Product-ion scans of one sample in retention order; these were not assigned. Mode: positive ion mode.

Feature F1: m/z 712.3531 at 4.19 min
mz = { 120.0717,133.0874,136.0737,159.0889,197.1308,203.1025,204.1050,302.1699,316.2238,490.4805,572.3141,586.9388,611.3139,672.2959 };
height = { 24,16,16,38,13,100,24,19,14,14,16,14,16,15 };

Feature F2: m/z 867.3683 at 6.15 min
mz = { 287.1371,313.2723,370.4315,393.3223,433.2589,437.1933,439.1968,453.1676,453.2216,454.1711,454.2899,455.1660,603.2118,849.0842 };
height = { 2,4,3,3,2,10,2,100,3,19,3,13,2,2 };

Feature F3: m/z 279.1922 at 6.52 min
mz = { 95.0788,117.0771,118.9146,125.0028,133.0596,149.0207,150.0226,154.9420,161.0912,178.0831,189.1280,223.1354,264.2587,277.2496 };
height = { 17,13,13,15,12,100,13,14,13,13,17,14,14,20 };

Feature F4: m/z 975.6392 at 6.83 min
mz = { 75.0867,104.1050,184.0706,382.2786,459.2498,475.2161,496.3388,497.3422,497.3979,498.3457,518.3247,523.3626,524.3005,633.7319 };
height = { 12,23,14,11,13,15,100,69,12,24,28,13,17,13 };

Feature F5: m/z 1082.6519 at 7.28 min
mz = { 337.2449,341.3070,342.3119,464.3138,465.3221,477.3979,482.3257,483.3259,484.3244,504.3112,507.3527,546.3381,645.2830,823.9279 };
height = { 11,27,18,15,12,13,100,45,12,31,10,13,14,12 };

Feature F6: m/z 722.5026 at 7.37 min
mz = { 133.0839,177.1107,184.0724,191.1019,211.1333,221.1481,245.1986,291.2302,317.2572,341.3076,372.1672,577.5221,578.5118,579.5286 };
height = { 17,44,100,22,20,15,14,25,20,16,14,20,20,17 };

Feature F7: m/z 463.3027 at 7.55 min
mz = { 125.0000,139.0757,156.0751,186.0937,209.0846,212.1339,215.0883,275.1358,294.3152,312.3273,323.2937,337.1696,365.1290,463.3032 };
height = { 6,7,10,6,7,6,10,7,19,9,7,7,6,100 };

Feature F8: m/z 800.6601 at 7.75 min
mz = { 104.1088,138.0567,184.0726,185.0733,264.2687,265.2713,381.1480,560.5025,602.5875,620.5987,622.6063,661.6102,782.6467,783.6494 };
height = { 6,6,100,7,17,10,6,6,11,7,8,13,7,6 };

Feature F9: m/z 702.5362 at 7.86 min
mz = { 89.0570,133.0843,155.0066,177.1101,178.1100,184.0713,186.0703,283.1730,407.1712,431.2217,503.3093,605.5554,659.2879,702.5354 };
height = { 31,32,17,50,16,100,14,22,15,23,35,20,16,17 };

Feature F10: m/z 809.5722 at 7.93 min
mz = { 86.0910,127.0527,184.0723,185.0708,207.9968,264.2623,317.1754,551.5038,628.5867,753.5421,773.5445,791.5589,806.5554,809.5793 };
height = { 7,6,100,12,7,9,6,8,8,6,6,11,10,9 };

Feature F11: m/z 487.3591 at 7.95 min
mz = { 90.0645,101.0589,101.1048,119.0839,127.1042,130.0865,133.0850,175.0194,239.0615,287.1652,340.2369,395.2581,471.1805,487.3568 };
height = { 17,15,15,15,13,16,13,12,13,14,12,14,13,100 };

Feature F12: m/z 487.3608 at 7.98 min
mz = { 104.1051,124.9997,127.0841,184.0750,264.0652,265.1743,285.2304,303.2351,333.1501,373.2336,392.1818,428.4603,444.8754,487.3600 };
height = { 18,14,13,13,13,16,14,16,14,12,13,14,17,100 };

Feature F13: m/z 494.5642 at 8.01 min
mz = { 83.0836,149.1335,162.0214,183.0327,184.0752,207.1062,242.2875,271.1674,307.1595,327.2195,349.2278,373.2438,434.3813,494.5659 };
height = { 10,11,9,11,13,11,10,11,12,10,10,10,11,100 };

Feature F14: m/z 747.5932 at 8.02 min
mz = { 96.0370,184.0723,185.0727,185.0914,186.0747,204.0838,264.2671,387.2922,416.3027,603.5352,604.5509,605.5471,606.5583,747.6041 };
height = { 5,100,6,6,7,8,7,6,5,6,7,41,12,7 };

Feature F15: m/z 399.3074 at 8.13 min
mz = { 86.0947,95.0830,97.0978,113.1003,133.0990,137.1309,139.1050,159.1021,184.0744,236.0685,264.2686,311.2899,349.2872,399.3066 };
height = { 14,26,14,15,14,14,14,14,17,15,18,15,16,100 };

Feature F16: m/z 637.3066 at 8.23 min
mz = { 184.0716,264.2674,337.0284,347.2580,361.2679,393.0854,394.0903,469.1189,525.1786,526.1811,581.2440,582.2439,635.4656,637.3071 };
height = { 29,29,22,15,15,44,15,29,32,20,100,22,16,48 };

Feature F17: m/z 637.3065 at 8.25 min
mz = { 132.9890,140.1127,184.0711,337.0274,349.2874,355.2156,393.0890,525.1822,581.2455,582.2449,583.2510,634.0417,634.4584,637.3024 };
height = { 13,15,43,34,15,14,35,37,100,73,21,15,22,48 };

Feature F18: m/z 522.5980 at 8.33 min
mz = { 120.0753,148.0891,184.0701,251.0003,252.2668,264.2678,277.1775,278.1546,313.2548,329.2940,349.3207,383.3503,383.3788,522.6006 };
height = { 9,9,23,9,14,21,10,9,11,10,10,12,10,100 };

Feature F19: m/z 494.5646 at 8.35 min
mz = { 104.0705,104.0989,142.9408,163.1111,220.7931,242.2909,279.1929,283.1739,309.1865,322.3463,322.3828,420.3212,477.8358,494.5640 };
height = { 7,6,6,9,6,7,7,10,6,6,8,6,7,100 };

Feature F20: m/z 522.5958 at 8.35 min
mz = { 121.0661,142.0249,176.1336,190.1136,194.0920,195.1264,205.1567,226.2584,264.2670,323.2149,348.3549,383.3501,384.3499,522.5952 };
height = { 10,9,9,10,8,9,9,8,21,9,9,8,11,100 };

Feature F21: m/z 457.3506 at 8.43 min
mz = { 95.0830,98.0975,133.0967,151.0698,155.0091,174.1199,188.0639,196.1499,197.0948,289.6999,301.8353,325.3084,382.3444,457.3501 };
height = { 12,15,14,11,11,13,12,12,13,11,12,17,15,100 };

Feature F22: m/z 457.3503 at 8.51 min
mz = { 123.1134,130.0605,144.0769,174.1471,210.0921,225.1837,256.0073,286.3499,325.3087,337.3142,348.2776,438.3326,455.3521,457.3511 };
height = { 4,4,4,10,7,5,4,4,8,4,4,5,5,100 };

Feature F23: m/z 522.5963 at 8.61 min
mz = { 89.0600,98.9826,104.1097,123.1177,155.0116,264.2646,270.2796,336.3434,336.7117,383.3563,421.2330,425.4023,464.5165,522.5964 };
height = { 5,5,6,5,9,8,5,5,5,14,5,6,8,100 };

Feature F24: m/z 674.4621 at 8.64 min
mz = { 184.0720,267.1221,323.1844,373.2376,375.2859,393.0818,415.1749,434.1905,471.2295,525.1703,527.3006,581.2466,581.3358,637.3027 };
height = { 45,100,60,17,22,17,26,20,35,18,31,74,20,29 };

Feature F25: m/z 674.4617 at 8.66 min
mz = { 138.0524,140.0656,179.1462,184.0720,204.0850,264.2637,321.2361,323.1821,375.2886,379.2721,389.2968,525.1805,581.2457,637.3079 };
height = { 33,24,24,100,25,32,27,44,29,36,23,27,53,37 };

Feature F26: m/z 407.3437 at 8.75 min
mz = { 80.8950,131.0818,149.0213,184.0728,263.9334,264.2687,265.2728,271.9867,349.3100,359.1493,359.2950,405.2951,405.3315,407.3436 };
height = { 8,7,11,55,7,24,20,7,10,7,24,17,9,100 };

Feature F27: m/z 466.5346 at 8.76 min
mz = { 95.0850,176.0787,184.0754,205.1971,211.1775,212.2415,214.2491,228.0416,257.1857,289.2705,337.2086,382.3642,404.4330,466.5371 };
height = { 13,15,10,10,11,11,11,11,10,13,10,11,10,100 };

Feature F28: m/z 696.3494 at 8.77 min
mz = { 184.0733,227.9966,393.0870,526.1874,551.5023,581.2416,582.2463,583.2462,637.3065,638.3074,659.2889,659.3874,660.2883,677.3129 };
height = { 14,4,4,5,6,28,9,5,43,16,100,5,8,5 };

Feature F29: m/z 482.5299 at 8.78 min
mz = { 135.1180,184.0714,203.1436,229.1236,254.2866,255.2959,259.2807,361.1827,417.3833,427.2073,437.3160,443.1383,464.5247,482.5293 };
height = { 13,21,12,12,26,13,13,14,12,12,12,13,17,100 };

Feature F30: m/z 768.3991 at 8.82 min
mz = { 126.0555,132.0990,155.0735,184.0738,186.0721,203.1829,217.0739,341.3070,370.1986,373.1878,383.2465,627.5352,628.5381,668.6061 };
height = { 15,80,14,100,15,32,17,32,15,15,17,19,21,16 };

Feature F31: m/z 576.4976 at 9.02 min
mz = { 99.1020,123.1132,184.0705,185.0795,193.1294,219.1762,223.2010,298.3092,299.3119,301.1409,302.2146,367.2437,419.1382,576.4947 };
height = { 16,12,31,12,12,51,11,58,12,23,12,14,13,100 };

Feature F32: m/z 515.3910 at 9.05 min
mz = { 75.0796,95.0983,118.0816,132.1017,149.1357,175.1088,184.0682,199.1986,282.3036,301.1374,317.2283,373.7327,429.1597,515.3879 };
height = { 13,14,21,13,13,14,30,17,12,19,13,14,14,100 };

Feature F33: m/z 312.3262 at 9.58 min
mz = { 88.0739,94.0700,118.0819,123.0804,124.1191,130.1230,147.1039,189.1178,213.1100,230.1475,254.1406,256.9815,310.3066,312.3271 };
height = { 10,10,11,10,10,10,12,9,17,10,18,10,11,100 };

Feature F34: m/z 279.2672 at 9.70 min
mz = { 95.0907,95.9046,97.0782,111.0798,121.0268,121.1034,149.0222,149.1310,154.0700,177.1271,178.1259,183.0947,207.1833,212.1234 };
height = { 13,15,17,17,23,15,100,17,14,15,19,14,14,15 };

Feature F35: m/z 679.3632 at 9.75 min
mz = { 89.0543,215.1427,223.0495,241.1953,271.2052,279.1134,335.1765,509.1843,510.1856,565.2454,621.3070,622.3151,675.5123,676.5280 };
height = { 14,15,30,15,38,34,62,100,24,29,86,18,25,19 };

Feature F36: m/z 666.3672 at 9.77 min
mz = { 105.8750,220.9673,223.0572,264.2729,271.2061,279.1148,335.1763,433.2006,509.1865,510.1859,565.2462,566.2559,621.3101,622.3101 };
height = { 11,12,12,14,11,17,11,13,56,14,23,16,100,51 };

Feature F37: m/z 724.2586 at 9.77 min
mz = { 101.0687,102.0710,184.0724,185.0755,227.1945,361.2730,579.5157,667.2031,683.2323,684.2329,685.2314,686.2319,720.8104,722.6663 };
height = { 37,7,43,6,7,13,6,8,100,36,63,11,6,10 };

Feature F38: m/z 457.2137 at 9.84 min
mz = { 109.0673,142.0632,156.0628,196.0838,211.1055,219.0914,220.0851,246.1024,246.1404,247.1074,335.1437,454.5047,455.2708,455.5068 };
height = { 8,13,4,7,5,5,5,100,7,36,7,5,5,5 };

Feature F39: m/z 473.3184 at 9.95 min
mz = { 96.0858,120.0816,123.1156,130.0844,249.0658,250.0681,253.8775,305.1288,306.1347,361.1922,362.1935,417.2589,418.2612,471.3211 };
height = { 5,12,5,5,28,7,5,49,21,100,24,14,6,7 };

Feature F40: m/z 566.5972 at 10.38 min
mz = { 95.0869,97.0725,101.0675,111.0632,118.0841,281.2466,283.3005,425.4067,464.5172,508.5435,509.1678,520.5772,563.3721,564.6071 };
height = { 39,38,39,40,39,40,40,100,41,78,48,40,44,76 };

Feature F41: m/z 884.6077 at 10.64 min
mz = { 159.1495,178.1204,184.0752,188.1208,205.1197,266.9998,283.9962,305.9772,391.4419,508.5838,882.4768,882.6941,882.9344,884.6042 };
height = { 12,13,23,12,12,13,11,38,13,11,15,11,14,100 };

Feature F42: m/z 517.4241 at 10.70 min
mz = { 103.0774,124.0837,135.1179,165.1079,172.1155,268.2719,282.2743,321.8483,357.2266,366.3727,433.3921,514.5319,515.3494,517.4247 };
height = { 31,25,34,28,28,26,25,25,25,29,26,100,42,56 };

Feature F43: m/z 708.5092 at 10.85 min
mz = { 184.0724,440.1987,495.2632,496.2696,551.3283,552.3324,553.3295,607.3878,608.3912,609.3931,663.4508,664.4536,665.4599,708.5001 };
height = { 34,7,38,13,100,29,15,76,53,12,84,37,14,7 };

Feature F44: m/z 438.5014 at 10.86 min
mz = { 95.0827,110.1012,132.0992,174.0894,177.1346,185.1063,186.2222,203.1738,207.2086,219.1388,299.0880,418.1736,436.4029,438.5017 };
height = { 10,11,21,11,11,11,12,12,14,12,10,11,15,100 };

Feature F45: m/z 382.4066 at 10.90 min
mz = { 87.0754,95.0835,97.0640,106.9891,129.0462,203.1042,227.1244,237.1455,242.2481,263.2465,271.2809,315.2114,341.3664,382.4084 };
height = { 13,17,16,14,14,14,15,13,16,13,13,15,14,100 };

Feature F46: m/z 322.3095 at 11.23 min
mz = { 97.0486,110.0549,124.0766,138.0957,139.0741,143.0665,171.1149,173.1230,180.1341,190.0311,213.1160,219.1300,305.2073,322.3087 };
height = { 16,32,11,12,12,12,13,11,11,14,16,13,12,100 };

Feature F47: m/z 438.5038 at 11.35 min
mz = { 81.0666,113.0623,121.0628,123.1179,124.0859,144.0793,149.1361,150.1087,159.1198,219.2161,261.2210,353.2290,373.3071,438.5043 };
height = { 14,15,17,15,15,13,15,16,16,18,13,13,13,100 };

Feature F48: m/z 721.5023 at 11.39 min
mz = { 184.0720,185.0764,266.2915,339.2857,495.2745,538.5217,539.5264,551.3297,559.5119,577.5176,579.5356,605.5482,607.3952,685.4249 };
height = { 100,19,20,15,22,21,22,26,15,19,16,17,21,21 };

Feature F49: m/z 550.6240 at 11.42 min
mz = { 140.0367,250.1904,264.2711,270.2787,282.3145,282.3462,284.2993,285.3019,310.1825,429.4056,492.5424,493.5519,548.5718,550.6265 };
height = { 11,12,12,10,13,12,11,12,10,11,11,17,11,100 };

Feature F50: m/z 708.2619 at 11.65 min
mz = { 177.1562,184.0746,291.2343,495.2733,663.4537,663.5067,667.2375,668.2296,670.2519,685.2438,704.5857,704.6339,705.4547,708.2663 };
height = { 21,59,20,20,38,20,100,31,20,27,22,26,22,27 };

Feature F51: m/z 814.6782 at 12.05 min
mz = { 184.0719,185.0722,264.2680,265.2707,282.2822,283.2741,616.6034,617.6137,634.6116,634.6821,635.6167,636.6285,796.6604,797.6555 };
height = { 100,10,50,14,11,11,29,18,32,9,10,13,18,19 };

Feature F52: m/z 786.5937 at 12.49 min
mz = { 98.9842,100.8529,146.9803,184.0719,185.0743,217.1599,304.1385,307.2595,354.3044,507.3731,600.5186,649.5165,783.5478,786.5969 };
height = { 4,3,4,100,8,4,3,3,3,3,4,3,3,11 };

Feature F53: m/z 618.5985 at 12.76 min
mz = { 139.0957,165.0909,170.1210,220.0940,264.2713,272.0947,323.1798,398.9388,431.3831,455.1481,557.5219,615.4932,616.5614,618.5938 };
height = { 21,27,21,22,28,21,21,24,22,22,25,23,100,82 };

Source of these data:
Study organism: Pseudomonas aeruginosa group
MS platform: maXis
Run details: material: sputum culture in artificial CF medium; setting: pH 6; health: cystic fibrosis
Study: WinCF pH Experiments
